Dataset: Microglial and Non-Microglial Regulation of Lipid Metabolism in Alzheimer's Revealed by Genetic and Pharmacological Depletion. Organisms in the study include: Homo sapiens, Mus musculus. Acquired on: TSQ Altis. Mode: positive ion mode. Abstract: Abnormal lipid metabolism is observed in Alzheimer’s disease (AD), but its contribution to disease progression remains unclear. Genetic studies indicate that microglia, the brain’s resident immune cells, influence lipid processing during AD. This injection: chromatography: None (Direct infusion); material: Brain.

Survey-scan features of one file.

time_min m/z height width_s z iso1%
5.30 882.6 3.5e5 296 1 74
5.31 943.7 4.7e5 51 - -
5.32 886.5 4.8e5 13 1 65
5.32 885.6 3.7e5 11 - -
5.32 861.3 3.2e5 4 - -
5.34 759.4 4.1e5 9 - -
5.34 654.7 3.9e5 9 - -
5.35 936.6 7.6e5 3 - -
5.35 609.1 5.6e5 6 - -
5.35 935.5 4.1e5 277 - -
5.35 684.7 3.4e5 20 - -
5.36 910.8 3.2e5 5 - -
5.40 624.9 6.4e5 5 - -
5.42 716.4 4.9e5 5 - -
5.44 605.2 3.2e5 17 - -
5.46 903.6 3.5e5 5 - -
5.47 611.9 4.2e5 4 - -
5.47 700.2 3.2e5 15 - -
5.48 863.5 8.0e5 3 - -
5.48 864.5 7.6e5 6 1 73
5.48 612.9 3.2e5 8 - -
5.50 750.5 7.6e5 5 - -
5.50 899.5 3.8e5 297 - -
5.51 643.1 4.9e5 5 1 56
5.52 752.6 1.4e6 5 - -
5.52 917.7 3.8e5 280 - -
5.52 845.0 3.2e5 4 - -
5.54 668.6 3.9e5 10 - -
5.55 636.1 5.3e5 14 - -
5.55 896.6 5.3e5 299 - -
5.55 754.8 3.7e5 7 - -
5.58 631.4 1.5e6 7 - -
5.58 630.2 4.0e5 30 - -
5.59 991.7 4.0e5 4 - -
5.59 748.0 3.2e5 18 - -
5.60 940.7 4.6e5 10 1 65
5.63 910.3 9.7e5 4 1 51
5.63 909.5 5.0e5 7 - -
5.64 778.7 4.1e5 4 - -
5.66 696.4 2.0e6 3 - -
5.66 923.6 3.9e5 18 - -
5.66 773.3 3.2e5 11 - -
5.68 991.3 3.8e5 7 - -
5.68 665.4 3.7e5 6 - -
5.68 664.8 3.6e5 36 - -
5.70 605.4 3.2e5 30 - -
5.71 844.5 7.7e5 14 - -
5.71 859.6 3.2e5 47 - -
5.72 806.6 1.6e6 7 - -
5.74 774.0 5.1e5 5 - -
5.74 733.6 5.0e5 6 - -
5.74 644.3 3.5e5 13 - -
5.74 870.8 3.2e5 8 - -
5.75 894.5 6.3e5 7 1 51
5.76 829.5 3.3e5 30 - -
5.78 824.5 1.4e6 3 1 70
5.78 754.8 4.4e5 6 - -
5.78 902.5 3.4e5 4 - -
5.78 888.7 3.4e5 9 - -
5.79 701.7 4.1e5 14 - -
5.79 727.3 3.8e5 5 - -
5.80 747.6 6.3e5 8 - -
5.80 758.1 3.2e5 4 - -
5.83 690.5 5.0e5 31 - -
5.83 689.1 4.4e5 5 - -
5.83 691.0 3.5e5 12 - -
5.83 609.6 3.2e5 22 - -
5.85 615.6 4.3e5 8 - -
5.85 616.4 3.5e5 12 - -
5.86 804.6 1.2e6 4 - -
5.87 752.3 5.4e5 14 - -
5.87 897.4 3.9e5 41 - -
5.87 938.5 3.8e5 26 1 64
5.89 667.6 3.3e5 12 - -
5.90 733.4 5.0e5 21 - -
5.90 905.5 3.4e5 35 - -
5.90 908.4 3.2e5 10 - -
5.91 745.3 4.7e5 4 - -
5.91 747.2 4.1e5 10 - -
5.91 859.5 3.2e5 18 - -
5.93 888.5 5.5e5 6 1 69
5.93 887.5 5.5e5 5 - -
5.93 625.5 3.5e5 15 - -
5.94 866.5 8.2e5 4 1 83
5.94 713.5 3.8e5 27 - -
5.94 747.7 3.7e5 9 - -
5.94 730.7 3.4e5 13 - -
5.94 871.5 3.2e5 27 - -
5.95 684.4 5.5e5 19 - -
5.97 632.4 7.6e5 5 - -
5.97 933.6 4.3e5 9 - -
5.97 732.0 4.0e5 10 - -
5.97 666.4 3.2e5 36 - -
5.98 971.5 4.4e5 10 - -
5.98 876.6 4.2e5 66 - -
5.98 970.5 3.4e5 17 - -
6.01 618.6 3.2e5 58 - -
6.02 696.5 1.4e6 3 - -
6.02 996.5 4.5e5 23 - -
6.02 759.0 3.4e5 11 - -
